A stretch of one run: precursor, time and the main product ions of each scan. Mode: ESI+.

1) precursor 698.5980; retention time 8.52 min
          mass  INTENSITY (%)
=============================
       88.1124              2
      135.1167              1
      147.1169              3
      149.1319              2
      161.1303              4
      175.1476              3
      189.1647              1
      193.1931              2
      229.1936              2
      233.2258              3
      243.2101              2
      247.2422              2
      257.2267              3
      259.2428              2
      273.2527              3
      277.2143              4
      282.2779              3
      287.2721              3
      295.2277              7
      369.3504            100
      477.4419              2
      662.6262              4
      663.5602              8
      663.5833              5
      680.6558             14
      681.4584              2
      681.5155              2
      698.6024             96

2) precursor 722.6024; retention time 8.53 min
          mass  INTENSITY (%)
=============================
      102.1284              1
      135.1160              2
      147.1153              2
      149.1323              1
      161.1307              3
      175.1494              2
      189.1648              1
      203.1780              1
      215.1766              1
      219.2091              1
      229.1926              1
      233.2246              1
      243.2066              2
      257.2288              2
      259.2398              2
      282.2783             10
      287.2712              1
      301.2156              4
      319.2255              8
      369.3503            100
      581.5333              2
      669.5667              1
      687.5672             11
      704.5930              2
      705.4960              6
      705.5863              2
      722.6027             68

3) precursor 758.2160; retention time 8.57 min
          mass  INTENSITY (%)
=============================
      147.0651              2
      184.0727              1
      207.0311              1
      221.0833              3
      266.9976              1
      281.0501             17
      295.1021              1
      326.9650              1
      341.0171              8
      355.0683              5
      415.0345              5
      429.0869              9
      503.1046             13
      741.1894              1
      758.2161            100

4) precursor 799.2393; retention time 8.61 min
          mass  INTENSITY (%)
=============================
       59.0633              6
      149.0231              3
      167.0337              1
      279.1613              1
      280.1632              1
      390.0639              1
      391.2805             10
      392.2852              7
      413.2581              1
      528.2014              1
      635.5967              2
      690.6206              3
      690.6422              8
      739.4125              1
      768.3638              2
      781.5497              2
      782.5503              2
      796.7211              2
      799.2437            100

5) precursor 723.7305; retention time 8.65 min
          mass  INTENSITY (%)
=============================
       88.1137             28
      264.2686              3
      355.1867              1
      369.3492              6
      370.3544              8
      600.6049              1
      607.3882              1
      618.6141             18
      636.6293              7
      663.4497              1
      688.5684              1
      706.4998              2
      723.7291            100

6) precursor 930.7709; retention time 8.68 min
          mass  INTENSITY (%)
=============================
       88.1123              1
      277.2147              1
      295.2272              2
      491.3686              2
      493.3829              2
      531.4013              2
      533.4181              2
      575.4988              1
      577.5069              1
      599.5084              1
      601.5156             12
      603.5267              1
      613.4813              6
      615.4948              5
      617.5087              1
      629.4716              1
      630.4723              1
      631.4915              8
      632.4948              1
      633.5054              7
      787.6108              1
      795.6452              1
      843.6679              1
      870.5878              1
      877.7222              3
      895.7316             11
      913.7452             13
      930.7697            100

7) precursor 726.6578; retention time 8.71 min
          mass  INTENSITY (%)
=============================
       88.1138             19
      335.1233              2
      336.1249              1
      336.2285              1
      341.2589              1
      357.2042              6
      358.2052              2
      369.3469              4
      370.3491              3
      371.3581              2
      413.2734              3
      414.2640              2
      453.3521              2
      495.4500              2
      579.5199              1
      639.4841              1
      666.4310              1
      667.4760              3
      668.6135              2
      682.5833              3
      691.5707              3
      691.6346              1
      708.5244              1
      708.6530              1
      708.6755              1
      709.5023              1
      709.5904              4
      726.6498            100

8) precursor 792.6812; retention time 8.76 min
          mass  INTENSITY (%)
=============================
       88.1130             34
      184.0726              3
      310.3121              8
      385.2716              4
      609.5311              2
      634.4742              2
      790.1093              3
      792.6761            100

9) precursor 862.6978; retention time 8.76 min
          mass  INTENSITY (%)
=============================
      184.0741              1
      545.4564              1
      547.4707              4
      549.4851              2
      551.4952              1
      573.4776              2
      573.4963              1
      575.5071              2
      576.5128              1
      589.4808              1
      599.4985              2
      601.5162              1
      603.5197              1
      721.6435              1
      761.5801              1
      780.5435              1
      802.5016              1
      802.5369              1
      802.6331              3
      809.6909              1
      826.5978              1
      826.7129              1
      827.7050             16
      845.6954              1
      845.7307              2
      862.7029            100

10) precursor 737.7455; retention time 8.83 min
          mass  INTENSITY (%)
=============================
       88.1136             29
      264.2675              3
      614.6184              2
      620.6245              1
      632.6291             21
      638.6421              1
      650.6407              7
      702.5731              2
      737.7437            100

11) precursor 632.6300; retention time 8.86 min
          mass  INTENSITY (%)
=============================
      252.2686              5
      264.2677             48
      282.2783              9
      368.3868              2
      602.6198              3
      614.6187             13
      632.6286            100

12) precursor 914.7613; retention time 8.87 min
          mass  INTENSITY (%)
=============================
       88.1136              1
      259.2043              1
      337.2724              1
      339.2902              1
      597.4855              2
      598.4880              1
      599.4960              4
      600.5054              1
      601.5114              3
      602.5123              1
      603.5219              1
      615.4962              1
      617.5103              2
      832.5684              1
      861.7115              1
      879.7246             32
      897.7197              1
      897.7525              2
      914.7493            100

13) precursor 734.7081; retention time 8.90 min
          mass  INTENSITY (%)
=============================
       59.0652              9
       88.1126              4
      184.0720             44
      264.2673              3
      370.3494              4
      383.3610              2
      435.3445              7
      437.3667             39
      439.3740              8
      463.3779             26
      517.4258              3
      545.4445             11
      573.4804             22
      601.5097              9
      601.5328              9
      609.2395             13
      615.6153              5
      633.6073              6
      633.6346             13
      633.6551              8
      635.6482              2
      647.4472              4
      658.6453              4
      674.6312              2
      716.6509              9
      717.5089             10
      717.5911              6
      734.6996            100

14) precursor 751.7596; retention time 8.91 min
          mass  INTENSITY (%)
=============================
       60.0844              1
       88.1139              9
       89.1169              2
      102.1290             31
      264.2659              3
      265.2649              1
      265.2766              1
      284.2913              1
      432.3453              1
      632.6302              6
      633.6261              6
      634.6336             14
      646.6456              2
      650.6285              2
      650.6538              2
      651.6326              1
      651.6561              2
      652.6377              5
      652.6765              1
      710.3841              3
      734.6074              1
      734.6850              1
      751.7589            100

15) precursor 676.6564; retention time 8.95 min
          mass  INTENSITY (%)
=============================
      252.2676              2
      262.2519              9
      264.2675             20
      282.2769              3
      290.2832              7
      361.2712              1
      429.3649              1
      616.1736              1
      628.6430              2
      640.6324             10
      641.6194              3
      658.6456            100
      659.4054              1
      659.5959              4
      676.6465             76

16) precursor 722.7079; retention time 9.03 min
          mass  INTENSITY (%)
=============================
       59.0637              8
      264.2710              1
      305.2490              1
      339.2770              1
      369.3501              1
      370.3487              1
      423.3366              1
      423.3523              1
      425.3610              4
      449.3571              1
      451.3773              1
      463.3683              1
      477.3958              1
      519.4377              1
      547.4730              1
      547.4973              1
      561.4733              1
      575.5040              2
      581.5472              2
      628.6307              1
      646.6293              1
      646.6583              1
      686.6301              2
      687.6115              1
      704.6913              6
      705.4880              2
      705.6249              1
      722.7084            100

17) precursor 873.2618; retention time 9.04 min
          mass  INTENSITY (%)
=============================
       59.0635              5
      184.0724             10
      573.4478              1
      786.6046              2
      813.3840              1
      837.4723              1
      855.7103              1
      855.7428              1
      873.2622            100

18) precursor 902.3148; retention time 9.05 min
          mass  INTENSITY (%)
=============================
       59.0638              3
       88.1141             28
      104.1088              1
      184.0770              2
      575.4858              5
      577.4954              4
      602.5070              4
      629.4821              4
      833.6169              2
      838.6694              2
      842.5292              3
      842.5591              3
      843.6226              6
      866.7095              9
      867.7314              8
      884.7206              5
      885.3577              5
      885.7390              4
      896.7089              5
      902.3111            100

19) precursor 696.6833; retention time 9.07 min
          mass  INTENSITY (%)
=============================
      135.1221              1
      252.2633              1
      264.2630              2
      282.2774              3
      293.2180              1
      297.2762              1
      300.2898              2
      311.2168              2
      318.3042              1
      325.3098              1
      328.3062              1
      369.3521              5
      412.3845              1
      440.4058              2
      537.4822              1
      577.5113              1
      579.5333              2
      581.5341              7
      581.5617              2
      623.3751              1
      642.6438              1
      660.6609              4
      661.6152              1
      678.6682             42
      679.4382              1
      696.6765            100

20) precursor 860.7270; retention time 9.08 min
          mass  INTENSITY (%)
=============================
      179.1405              1
      184.0722              2
      277.2157              2
      439.3412              1
      545.4571              2
      547.4688              7
      549.4867             14
      561.4454              8
      563.4673             12
      565.4785              2
      573.4845              4
      575.5018             11
      577.5228              3
      587.4645             16
      589.4789             10
      591.4888              1
      597.4981              1
      601.5038              2
      601.5423              1
      603.5372              4
      615.4933             10
      617.5110              1
      758.5602              1
      759.5615              3
      825.6891              9
      842.7256              1
      843.7032             40
      860.7242            100

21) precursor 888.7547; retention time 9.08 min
          mass  INTENSITY (%)
=============================
      259.2074              2
      261.2214              1
      313.2752              1
      549.4820              2
      571.4666              6
      573.4858              7
      575.4991             15
      576.4999              2
      577.5135              8
      589.4792              4
      590.4836              2
      591.4930              7
      597.4850             11
      599.4995              2
      601.5148              4
      603.5236              1
      614.4826              1
      615.4896              6
      617.5074              2
      787.5953              2
      835.7183              4
      853.7219            100
      870.7449              1
      871.7252              5
      888.7565             80

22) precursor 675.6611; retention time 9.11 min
          mass  INTENSITY (%)
=============================
      360.3515             22
      640.6247            100
      658.6363              3
      675.6630             10

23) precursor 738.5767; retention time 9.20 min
          mass  INTENSITY (%)
=============================
       80.9495              4
      264.2326              1
      348.3195              4
      369.3562              2
      433.2711              2
      440.3894              5
      441.3834             11
      463.3712              1
      464.3774              1
      465.3774              3
      466.3885              3
      491.4118              3
      492.4066              6
      493.4088              9
      520.4357              3
      548.4526              3
      548.4751              1
      549.4760              8
      576.4857              4
      577.4739              1
      577.5047              8
      640.6308              2
      678.4610              2
      680.6144             41
      702.6932              2
      703.5631              4
      721.6194              2
      738.5745            100

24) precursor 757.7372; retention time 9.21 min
          mass  INTENSITY (%)
=============================
       55.0571              1
       83.0870              2
      100.1131             38
      337.2396              7
      338.2444              5
      397.2901              1
      696.5840              2
      697.5857             19
      755.3195              1
      757.7407            100

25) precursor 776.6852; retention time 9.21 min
          mass  INTENSITY (%)
=============================
       88.1126             17
       89.0577              1
      102.0916              2
      119.0253              1
      132.1391              3
      133.0877              1
      177.1151              1
      184.0738              3
      360.3441              9
      369.3468              1
      577.5201              8
      591.3496              1
      591.3661              4
      601.5241              1
      640.6240             79
      642.6158              1
      658.6302              4
      663.6262              1
      675.6425              5
      675.6772              2
      680.6051              8
      716.5327              2
      716.5845              7
      716.5963              2
      758.5391              2
      759.7144              2
      776.6799            100

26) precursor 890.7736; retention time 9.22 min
          mass  INTENSITY (%)
=============================
      261.2201              3
      313.2736              1
      573.4848             19
      575.5005             20
      576.5056              1
      577.5167             15
      591.4891              3
      592.5009              1
      593.5031              2
      599.5016             21
      601.5164             12
      603.5308              2
      617.5032              2
      619.5181              1
      837.7254              5
      855.7392            100
      872.7676              1
      873.7476              6
      890.7731             60

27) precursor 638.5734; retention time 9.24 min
          mass  INTENSITY (%)
=============================
       98.0938              2
      207.2099              3
      243.1001              3
      248.1434              4
      265.2595              4
      279.1063              9
      281.2964              9
      311.2952              3
      313.2676              6
      337.2812              8
      339.2950             12
      369.3403              4
      453.1142              5
      453.1292              7
      509.1808             25
      509.2021             21
      537.3964             10
      565.2416             34
      603.5229             32
      603.5487              4
      620.6015             11
      620.6374             10
      621.2756             19
      621.3118            100

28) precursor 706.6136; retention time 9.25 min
          mass  INTENSITY (%)
=============================
      111.1168              1
      135.1180              1
      147.1197              2
      159.1143              1
      161.1312              2
      184.0770              1
      187.1350              1
      189.1604              1
      193.1964              1
      203.1821              2
      219.2096              2
      233.2252              2
      247.2396              1
      259.2369              1
      287.2766              1
      303.2326              4
      367.3342            100
      369.3494             67
      370.3600              3
      591.5687              1
      641.6435              3
      654.6110              2
      671.5717             17
      671.6169              3
      688.5895              2
      688.6082              4
      689.5573              1
      689.7068              2

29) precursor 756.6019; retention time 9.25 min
          mass  INTENSITY (%)
=============================
      100.1129              1
      337.2424             18
      365.1320              1
      366.1467              1
      397.2887              2
      416.3098              2
      636.5373              1
      696.5804             34
      754.1909              1
      756.6014            100

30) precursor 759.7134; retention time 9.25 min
          mass  INTENSITY (%)
=============================
      100.1138             24
      101.1166             10
      102.0920             14
      102.1288             60
      184.0731            100
      185.0781             14
      337.2402             19
      640.6287             26
      696.5804             20
      699.5989              8

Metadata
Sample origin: Rattus norvegicus
Sample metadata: strain: low capacity runner (LCR); treatment: untrained control; time: 14 week of age; material: plasma; method: RP LC-QTOF; sex: Male
Title: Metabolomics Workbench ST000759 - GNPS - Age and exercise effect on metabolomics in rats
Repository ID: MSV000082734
